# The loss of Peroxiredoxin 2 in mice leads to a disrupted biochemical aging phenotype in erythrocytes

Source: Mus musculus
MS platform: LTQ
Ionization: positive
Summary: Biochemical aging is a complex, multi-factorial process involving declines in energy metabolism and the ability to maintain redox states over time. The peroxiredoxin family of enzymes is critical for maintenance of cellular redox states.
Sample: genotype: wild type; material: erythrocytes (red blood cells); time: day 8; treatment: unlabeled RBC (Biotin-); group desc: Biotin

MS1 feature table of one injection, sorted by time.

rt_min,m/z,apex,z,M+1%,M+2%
6.14,906.7,1.3e4,-,-,-
6.14,889.3,1.3e4,-,-,-
6.14,343.5,1.3e4,-,-,-
6.14,342.4,1.2e4,-,-,-
6.14,858.6,1.1e4,-,-,-
6.14,670.7,1.1e4,-,-,-
6.14,527.2,6.8e4,-,-,-
6.14,637.6,3.6e4,1,49,-
6.14,747.4,3.1e4,-,-,-
6.14,318.0,2.4e4,-,-,-
6.14,423.2,2.2e4,-,-,-
6.14,859.5,2.0e4,-,-,-
6.14,854.1,1.7e4,-,-,-
6.14,738.9,1.6e4,-,-,-
6.14,866.4,1.5e4,-,-,-
6.14,751.6,1.3e4,-,-,-
6.14,856.8,1.2e4,-,-,-
6.15,336.9,4.3e4,-,-,-
6.15,774.5,3.4e4,-,-,-
6.15,897.5,3.3e4,-,-,-
6.15,285.2,3.1e4,-,-,-
6.15,453.2,3.0e4,-,-,-
6.15,332.8,3.0e4,-,-,-
6.15,793.5,2.3e4,-,-,-
6.15,352.5,2.0e4,-,-,-
6.15,770.4,1.6e4,-,-,-
6.15,372.4,1.4e4,-,-,-
6.15,578.3,1.3e4,-,-,-
6.15,721.4,1.2e4,-,-,-
6.15,364.2,1.2e4,-,-,-
6.15,823.8,5.5e4,1,77,-
6.15,615.6,2.8e4,-,-,-
6.15,467.0,2.5e4,-,-,-
6.15,524.5,2.3e4,-,-,-
6.15,237.2,2.2e4,-,-,-
6.15,574.5,1.9e4,-,-,-
6.15,863.5,1.8e4,-,-,-
6.15,849.3,1.5e4,-,-,-
6.15,663.8,1.5e4,-,-,-
6.15,876.4,1.4e4,-,-,-
6.15,252.1,1.2e4,-,-,-
6.16,179.1,4.6e4,-,-,-
6.16,495.7,3.6e4,-,-,-
6.16,593.7,3.5e4,-,-,-
6.16,323.5,3.4e4,-,-,-
6.16,752.4,3.3e4,-,-,-
6.16,436.0,3.2e4,-,-,-
6.16,188.1,2.6e4,-,-,-
6.16,266.9,2.1e4,-,-,-
6.16,753.7,1.9e4,-,-,-
6.16,562.6,1.8e4,-,-,-
6.16,316.2,1.8e4,-,-,-
6.16,629.5,1.7e4,-,-,-
6.16,141.2,1.7e4,-,-,-
6.16,370.3,1.5e4,-,-,-
6.16,311.2,1.4e4,-,-,-
6.16,365.3,1.4e4,-,-,-
6.16,105.1,1.3e4,-,-,-
6.17,767.5,7.2e4,1,50,-
6.17,827.2,6.5e4,-,-,-
6.17,400.6,5.4e4,-,-,-
6.17,312.4,4.3e4,-,-,-
6.17,489.1,4.0e4,-,-,-
6.17,399.4,3.8e4,-,-,-
6.17,313.4,3.0e4,-,-,-
6.17,320.2,3.0e4,-,-,-
6.17,406.5,2.5e4,-,-,-
6.17,798.7,2.4e4,-,-,-
6.17,314.5,2.2e4,-,-,-
6.17,564.8,1.4e4,-,-,-
6.17,558.2,1.4e4,-,-,-
6.17,475.3,1.4e4,-,-,-
6.17,159.2,1.2e4,-,-,-
6.17,707.5,1.1e4,-,-,-
6.17,576.2,9.8e3,-,-,-
6.18,804.1,7.8e4,-,-,-
6.18,402.6,5.0e4,-,-,-
6.18,283.0,4.2e4,-,-,-
6.18,337.2,4.0e4,-,-,-
6.18,817.5,3.5e4,-,-,-
6.18,571.5,3.3e4,-,-,-
6.18,404.5,2.3e4,-,-,-
6.18,387.6,2.1e4,-,-,-
6.18,227.1,2.0e4,-,-,-
6.18,572.3,2.0e4,-,-,-
6.18,335.2,2.0e4,-,-,-
6.18,723.0,1.9e4,-,-,-
6.18,750.3,1.8e4,-,-,-
6.18,520.3,1.6e4,-,-,-
6.18,341.3,1.4e4,-,-,-
6.18,556.3,1.3e4,-,-,-
6.18,413.8,4.9e4,-,-,-
6.18,553.5,4.1e4,1,50,-
6.18,282.7,3.4e4,-,-,-
6.18,510.2,3.3e4,-,-,-
6.18,835.1,2.5e4,-,-,-
6.18,608.5,2.3e4,-,-,-
6.18,887.6,2.2e4,-,-,-
6.18,549.4,2.1e4,-,-,-
6.18,214.3,1.6e4,-,-,-
6.18,595.6,1.4e4,-,-,-
6.18,476.3,1.0e4,-,-,-
6.19,307.0,6.4e4,-,-,-
6.19,724.3,3.9e4,-,-,-
6.19,868.4,3.0e4,-,-,-
6.19,162.1,2.3e4,-,-,-
6.19,525.1,2.0e4,-,-,-
6.19,274.2,1.5e4,-,-,-
6.19,742.6,1.4e4,-,-,-
6.20,302.1,6.6e4,-,-,-
6.20,746.5,5.9e4,-,-,-
6.20,304.0,4.4e4,-,-,-
6.20,725.4,3.3e4,-,-,-
6.20,815.6,2.9e4,-,-,-
6.20,414.8,2.6e4,-,-,-
6.20,491.1,2.4e4,-,-,-
6.20,340.6,2.2e4,-,-,-
6.20,476.9,1.8e4,-,-,-
6.20,734.6,1.7e4,-,-,-
6.20,338.3,6.5e4,-,-,-
6.20,505.4,4.1e4,-,-,-
6.20,893.6,3.1e4,-,-,-
6.20,429.3,2.4e4,-,-,-
6.20,700.3,2.1e4,-,-,-
6.20,228.0,1.5e4,-,-,-
6.20,776.6,1.4e4,-,-,-
6.20,676.5,1.4e4,-,-,-
6.20,582.5,1.3e4,-,-,-
6.20,561.0,1.2e4,-,-,-
6.20,345.4,1.2e4,-,-,-
6.21,804.6,6.8e4,-,-,-
6.21,833.4,4.5e4,-,-,-
6.21,772.5,4.5e4,1,58,-
6.21,479.3,3.9e4,-,-,-
6.21,859.3,2.9e4,-,-,-
6.21,869.4,2.6e4,-,-,-
6.21,883.7,2.3e4,-,-,-
6.21,523.0,2.3e4,-,-,-
6.21,885.5,1.9e4,-,-,-
6.21,501.7,1.5e4,-,-,-
6.21,466.4,1.5e4,-,-,-
6.21,145.2,1.4e4,-,-,-
6.21,557.3,1.0e4,-,-,-
6.21,619.4,9.8e3,-,-,-
6.21,492.6,9.7e3,-,-,-
6.22,179.1,5.8e4,-,-,-
6.22,748.5,5.5e4,1,61,-
6.22,819.7,4.9e4,-,-,-
6.22,823.4,4.3e4,-,-,-
6.22,671.5,4.1e4,-,-,-
6.22,220.8,3.9e4,-,-,-
6.22,801.8,3.3e4,-,-,-
6.22,874.5,2.8e4,1,72,-
6.22,393.1,2.8e4,-,-,-
6.22,774.7,2.7e4,-,-,-
6.22,846.5,2.4e4,1,82,-
6.22,882.6,2.1e4,-,-,-
6.22,446.4,2.0e4,-,-,-
6.22,334.8,1.9e4,-,-,-
6.22,781.8,1.8e4,-,-,-
6.22,733.6,1.8e4,-,-,-
6.22,720.4,1.7e4,-,-,-
6.22,242.1,1.6e4,-,-,-
6.22,753.5,1.6e4,-,-,-
6.22,612.4,1.3e4,-,-,-
6.22,746.3,6.4e4,-,-,-
6.22,892.4,4.3e4,-,-,-
6.22,306.4,3.8e4,-,-,-
6.22,339.5,2.3e4,-,-,-
6.22,899.6,2.1e4,-,-,-
6.22,623.2,2.0e4,-,-,-
6.22,649.5,2.0e4,-,-,-
6.22,881.5,1.8e4,-,-,-
6.22,253.2,1.3e4,-,-,-
6.22,123.2,1.1e4,-,-,-
6.23,834.0,6.1e4,-,-,-
6.23,438.2,3.0e4,-,-,-
6.23,894.5,2.7e4,-,-,-
6.23,305.8,2.6e4,-,-,-
6.23,462.3,2.5e4,-,-,-
6.23,508.2,2.4e4,-,-,-
6.23,482.3,2.4e4,-,-,-
6.23,308.1,2.3e4,-,-,-
6.23,867.2,2.3e4,-,-,-
6.23,311.0,2.1e4,-,-,-
6.23,386.5,2.0e4,-,-,-
6.23,380.3,1.8e4,-,-,-
6.23,316.1,1.7e4,-,-,-
6.23,344.8,1.5e4,-,-,-
6.24,796.5,6.7e4,1,64,-
6.24,839.3,3.2e4,-,-,-
6.24,484.3,3.1e4,-,-,-
6.24,506.3,2.7e4,-,-,-
6.24,904.5,2.5e4,-,-,-
6.24,622.5,2.4e4,-,-,-
6.24,429.0,2.3e4,-,-,-
6.24,481.7,2.0e4,-,-,-
6.24,624.2,1.8e4,-,-,-
6.24,509.1,1.8e4,-,-,-
6.24,884.2,1.5e4,-,-,-
6.24,379.0,1.1e4,-,-,-
6.24,302.7,7.4e4,-,-,-
6.24,439.1,6.0e4,-,-,-
6.24,862.8,4.9e4,1,82,-
6.24,861.2,4.8e4,-,-,-
6.24,440.0,4.5e4,-,-,-
6.24,271.1,3.8e4,-,-,-
6.24,222.4,3.8e4,-,-,-
6.24,533.5,3.0e4,-,-,-
6.24,511.7,2.1e4,-,-,-
6.24,577.5,1.7e4,-,-,-
6.24,692.1,1.7e4,-,-,-
6.24,584.2,1.6e4,-,-,-
6.24,680.3,1.6e4,-,-,-
6.24,512.4,1.1e4,-,-,-
6.25,856.3,8.2e4,-,-,-
6.25,406.7,5.1e4,-,-,-
6.25,362.1,4.9e4,-,-,-
6.25,330.0,4.9e4,-,-,-
6.25,533.0,4.0e4,-,-,-
6.25,840.5,3.2e4,-,-,-
6.25,318.2,2.8e4,-,-,-
6.25,849.2,2.8e4,-,-,-
6.25,284.1,2.8e4,-,-,-
6.25,235.1,2.6e4,-,-,-
6.25,282.3,2.5e4,-,-,-
6.25,496.9,2.2e4,-,-,-
6.25,729.5,2.1e4,-,-,-
6.25,464.4,2.0e4,-,-,-
6.25,266.2,1.9e4,-,-,-
6.25,887.3,1.8e4,-,-,-
6.25,468.1,1.7e4,-,-,-
6.25,548.5,1.7e4,-,-,-
6.25,640.9,1.1e4,-,-,-
6.26,450.2,4.8e4,1,29,-
6.26,519.3,4.3e4,-,-,-
6.26,298.2,4.3e4,-,-,-
6.26,528.3,4.0e4,1,54,-
6.26,294.3,3.7e4,-,-,-
6.26,797.5,3.6e4,-,-,-
6.26,609.2,3.2e4,1,50,-
6.26,890.1,2.7e4,-,-,-
6.26,310.0,2.5e4,-,-,-
6.26,221.1,2.4e4,-,-,-
6.26,470.3,2.4e4,-,-,-
6.26,499.2,2.3e4,-,-,-
6.26,361.3,2.3e4,-,-,-
6.26,730.2,2.3e4,-,-,-
6.26,321.1,2.2e4,-,-,-
6.26,506.7,2.0e4,-,-,-
6.26,755.2,1.9e4,-,-,-
6.26,770.7,1.8e4,-,-,-
6.26,670.8,1.7e4,-,-,-
6.26,696.4,1.5e4,-,-,-
6.26,490.3,1.3e4,-,-,-
6.26,777.4,1.2e4,-,-,-
6.26,472.4,1.2e4,-,-,-
6.26,514.7,1.0e4,-,-,-
6.26,477.9,7.3e4,-,-,-
6.26,234.1,5.0e4,-,-,-
6.26,226.2,3.9e4,-,-,-
6.26,528.8,3.5e4,-,-,-
6.26,534.4,3.1e4,-,-,-
6.26,382.3,2.7e4,-,-,-
6.26,272.1,2.6e4,-,-,-
6.26,497.8,2.5e4,-,-,-
6.26,463.4,2.1e4,-,-,-
6.26,471.5,2.0e4,-,-,-
6.26,248.1,1.9e4,-,-,-
6.26,941.2,1.9e4,-,-,-
6.26,658.3,1.9e4,-,-,-
6.26,569.3,1.8e4,-,-,-
6.26,882.9,1.3e4,-,-,-
6.27,792.5,7.3e4,1,45,23
6.27,445.4,6.0e4,-,-,-
6.27,851.4,6.0e4,-,-,-
6.27,816.6,5.6e4,-,-,-
6.27,798.6,5.3e4,-,-,-
6.27,442.4,5.3e4,1,31,-
6.27,217.1,4.4e4,-,-,-
6.27,850.4,4.3e4,-,-,-
6.27,705.7,4.2e4,1,51,-
6.27,833.0,4.1e4,-,-,-
6.27,213.0,3.9e4,-,-,-
6.27,273.2,3.9e4,-,-,-
6.27,608.3,3.8e4,-,-,-
6.27,323.6,3.7e4,-,-,-
6.27,504.1,3.6e4,-,-,-
6.27,315.3,3.6e4,-,-,-
6.27,821.8,3.6e4,-,-,-
6.27,429.4,3.5e4,-,-,-
6.27,448.4,3.3e4,-,-,-
6.27,848.3,3.1e4,-,-,-
6.27,368.4,3.0e4,-,-,-
6.27,520.3,3.0e4,-,-,-
6.27,509.9,2.9e4,-,-,-
6.27,191.1,2.9e4,-,-,-
6.27,750.5,2.8e4,-,-,-
6.27,387.4,2.7e4,-,-,-
6.27,299.1,2.7e4,-,-,-
6.27,886.2,2.5e4,-,-,-
6.27,844.2,2.5e4,-,-,-
6.27,430.7,2.5e4,-,-,-
6.27,343.4,2.4e4,-,-,-
6.27,846.0,2.2e4,-,-,-
6.27,388.6,2.1e4,-,-,-
6.27,314.1,2.1e4,-,-,-
6.27,357.3,2.1e4,-,-,-
6.27,778.4,2.0e4,-,-,-
6.27,768.4,2.0e4,-,-,-
6.27,722.8,1.8e4,-,-,-
6.27,698.4,1.8e4,-,-,-
6.27,400.5,1.7e4,-,-,-
6.27,373.3,1.5e4,-,-,-
6.27,363.2,1.5e4,-,-,-
6.27,704.8,1.5e4,-,-,-
6.27,616.5,1.4e4,-,-,-
6.27,493.2,1.3e4,-,-,-
6.27,654.6,1.3e4,-,-,-
6.27,763.1,1.3e4,-,-,-
6.27,488.1,1.2e4,-,-,-
6.27,900.6,1.2e4,-,-,-
6.28,409.3,7.9e4,-,-,-
6.28,830.8,7.1e4,-,-,-
6.28,495.2,6.7e4,1,46,-
6.28,447.4,6.1e4,-,-,-
6.28,427.2,5.7e4,-,-,-
6.28,104.2,5.5e4,-,-,-
6.28,304.3,5.4e4,-,-,-
6.28,478.9,5.3e4,-,-,-
6.28,428.2,5.2e4,-,-,-
6.28,503.2,5.1e4,-,-,-
6.28,280.1,5.0e4,-,-,-
6.28,449.4,4.8e4,-,-,-
6.28,393.3,4.8e4,-,-,-
6.28,323.0,4.6e4,-,-,-
6.28,328.9,4.6e4,-,-,-
6.28,383.4,4.3e4,-,-,-
6.28,389.4,4.3e4,-,-,-
6.28,540.2,4.2e4,1,48,-
6.28,415.4,3.7e4,-,-,-
6.28,301.2,3.7e4,-,-,-
6.28,461.3,3.6e4,-,-,-
6.28,842.6,3.6e4,-,-,-
6.28,189.1,3.5e4,-,-,-
6.28,530.4,3.2e4,-,-,-
6.28,476.3,3.2e4,-,-,-
6.28,455.0,3.1e4,-,-,-
6.28,218.1,3.1e4,-,-,-
6.28,377.3,3.1e4,-,-,-
6.28,376.3,3.0e4,-,-,-
6.28,742.5,2.9e4,-,-,-
6.28,293.1,2.9e4,-,-,-
6.28,384.3,2.8e4,-,-,-
6.28,334.4,2.8e4,-,-,-
6.28,398.3,2.8e4,-,-,-
6.28,459.3,2.6e4,-,-,-
6.28,225.1,2.6e4,-,-,-
6.28,475.5,2.6e4,-,-,-
6.28,498.3,2.4e4,-,-,-
6.28,610.1,2.4e4,-,-,-
6.28,457.1,2.3e4,1,47,-
6.28,263.1,2.3e4,-,-,-
6.28,745.3,2.3e4,-,-,-
6.28,236.1,2.3e4,-,-,-
6.28,751.3,2.2e4,-,-,-
6.28,405.6,2.2e4,-,-,-
6.28,542.3,2.1e4,-,-,-
6.28,322.1,2.1e4,-,-,-
6.28,551.8,2.0e4,-,-,-
6.28,570.2,2.0e4,-,-,-
6.28,492.1,1.9e4,-,-,-
6.28,366.2,1.9e4,-,-,-
6.28,388.2,1.8e4,-,-,-
6.28,371.3,1.8e4,-,-,-
6.28,501.2,1.7e4,-,-,-
6.28,759.6,1.7e4,-,-,-
6.28,694.7,1.5e4,-,-,-
6.28,832.3,3.2e4,-,-,-
6.28,318.9,2.7e4,-,-,-
6.28,243.1,2.5e4,-,-,-
6.28,305.1,2.5e4,-,-,-
6.28,267.2,2.4e4,-,-,-
6.28,270.1,2.1e4,-,-,-
6.28,250.1,1.9e4,-,-,-
6.28,536.1,1.8e4,-,-,-
6.28,585.5,1.3e4,-,-,-
6.29,276.1,1.7e4,-,-,-
6.29,584.3,1.6e4,-,-,-
6.29,689.9,1.3e4,-,-,-
6.30,453.8,8.0e4,-,-,-
6.30,330.9,3.6e4,-,-,-
6.30,328.6,3.5e4,-,-,-
6.30,374.8,1.5e4,-,-,-
6.30,546.0,4.2e4,-,-,-
6.30,453.3,3.7e4,-,-,-
6.30,219.0,3.1e4,-,-,-
6.30,399.3,3.0e4,-,-,-
6.30,227.1,2.7e4,-,-,-
6.30,400.7,2.5e4,-,-,-
